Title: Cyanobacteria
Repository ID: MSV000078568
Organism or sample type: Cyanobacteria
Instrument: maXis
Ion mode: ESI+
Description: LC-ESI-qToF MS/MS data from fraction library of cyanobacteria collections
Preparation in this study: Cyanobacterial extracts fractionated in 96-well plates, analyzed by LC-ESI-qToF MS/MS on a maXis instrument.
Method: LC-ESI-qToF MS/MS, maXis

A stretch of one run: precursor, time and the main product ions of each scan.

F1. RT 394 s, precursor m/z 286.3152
{106.0902, 30} {111.1196, 28} {142.8745, 23} {151.0187, 23} {167.1419, 25}
{214.8034, 23} {227.0943, 26} {227.1453, 28} {241.0818, 27} {243.2312, 24}
{247.2486, 23} {248.1664, 32} {252.0789, 28} {265.1477, 100} {268.2875, 27}
{283.1605, 60} {284.1656, 45} {284.3330, 25}

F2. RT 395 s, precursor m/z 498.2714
{135.1110, 7} {175.0871, 6} {177.1314, 6} {218.0593, 7} {242.1739, 6}
{244.1695, 6} {271.1643, 100} {272.1673, 18} {273.1668, 8} {274.1429, 7}
{280.1132, 7} {333.1324, 7} {421.9716, 6} {450.0615, 7} {451.2487, 7}
{466.2553, 6} {467.2371, 16} {498.2686, 7}

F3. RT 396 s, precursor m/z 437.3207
{144.1024, 52} {173.0757, 58} {248.1759, 56} {254.8642, 58} {265.1472, 68}
{283.1509, 51} {301.1393, 52} {304.1516, 77} {305.1529, 53} {315.1814, 50}
{333.2032, 57} {337.1823, 53} {357.1265, 49} {372.1610, 51} {398.1236, 53}
{413.1143, 49} {421.3506, 55} {435.2877, 100}

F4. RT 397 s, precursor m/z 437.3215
{179.1478, 61} {183.1390, 62} {189.0412, 57} {211.0637, 58} {213.0687, 67}
{233.0689, 64} {241.9946, 71} {249.1868, 61} {263.1344, 58} {270.9202, 61}
{280.7269, 57} {295.0849, 63} {342.9964, 71} {354.2297, 59} {371.1523, 58}
{404.2512, 62} {413.1125, 58} {435.2626, 100}

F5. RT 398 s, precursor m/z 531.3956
{158.9620, 92} {185.0969, 82} {192.0274, 78} {221.1446, 100} {291.2308, 86}
{338.1335, 90} {363.1554, 80} {364.6627, 76} {382.2694, 80} {387.0394, 78}
{405.0959, 84} {481.3164, 78} {482.3518, 80} {495.2618, 90} {509.2627, 98}
{528.2921, 76} {529.3127, 76} {529.4356, 80}

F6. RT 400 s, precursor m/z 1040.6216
{137.0637, 98} {173.0863, 87} {337.1897, 87} {347.2148, 83} {362.9389, 81}
{384.0378, 100} {401.2552, 88} {435.0316, 85} {548.3782, 100} {566.8855, 81}
{567.8906, 81} {606.7026, 94} {685.8381, 92} {754.7997, 83} {899.4120, 83}
{951.9737, 98} {976.1603, 83} {986.2161, 90}

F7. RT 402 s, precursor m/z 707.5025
{137.0475, 46} {173.1282, 49} {193.1100, 67} {234.1548, 56} {290.9217, 48}
{294.9412, 100} {311.2528, 67} {372.2727, 62} {374.2183, 55} {375.2084, 46}
{387.1881, 51} {437.1390, 49} {463.1006, 50} {480.2602, 65} {495.2351, 51}
{546.8090, 56} {567.8908, 49} {617.1995, 72}

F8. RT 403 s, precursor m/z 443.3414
{146.0973, 59} {157.0109, 51} {159.0776, 46} {161.0543, 44} {168.1060, 54}
{184.0617, 46} {197.1330, 52} {224.1979, 49} {243.0735, 46} {250.1871, 46}
{252.9904, 48} {285.1500, 47} {357.1803, 59} {409.2690, 65} {409.7604, 46}
{411.7490, 53} {441.2617, 100} {441.2988, 53}

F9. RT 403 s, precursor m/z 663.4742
{230.1372, 7} {262.8668, 8} {267.1565, 7} {300.2219, 9} {302.0593, 7}
{302.1908, 7} {313.0747, 8} {337.1318, 7} {339.2510, 9} {344.1920, 10}
{388.2623, 8} {461.2570, 7} {495.2756, 7} {498.2032, 9} {521.0441, 7}
{617.0717, 7} {661.4517, 9} {663.4656, 100}

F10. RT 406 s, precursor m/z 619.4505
{177.1154, 100} {192.1043, 52} {208.9084, 53} {243.9456, 52} {247.9094, 63}
{275.2347, 46} {285.9189, 60} {305.1414, 51} {306.2059, 52} {327.0448, 54}
{335.2115, 51} {345.1075, 47} {347.0884, 52} {467.1864, 49} {481.8528, 54}
{510.8216, 49} {521.9062, 52} {613.8262, 47}

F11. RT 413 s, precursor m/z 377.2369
{101.0251, 47} {106.9837, 45} {143.0719, 56} {192.0683, 48} {195.1393, 60}
{222.9353, 48} {243.9391, 47} {249.0919, 47} {251.1236, 48} {309.1991, 100}
{315.1935, 50} {323.1295, 48} {334.1443, 48} {345.8654, 48} {354.6671, 53}
{356.1980, 48} {374.3021, 58} {375.2509, 71}

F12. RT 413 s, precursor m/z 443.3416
{105.0696, 20} {138.0555, 16} {141.0461, 17} {159.0745, 15} {163.0857, 16}
{241.1250, 15} {264.1743, 18} {275.1122, 16} {275.1783, 19} {340.1396, 100}
{340.9418, 14} {341.1491, 25} {388.1315, 17} {395.3361, 15} {396.0527, 15}
{409.2473, 19} {441.2505, 16} {441.2886, 41}
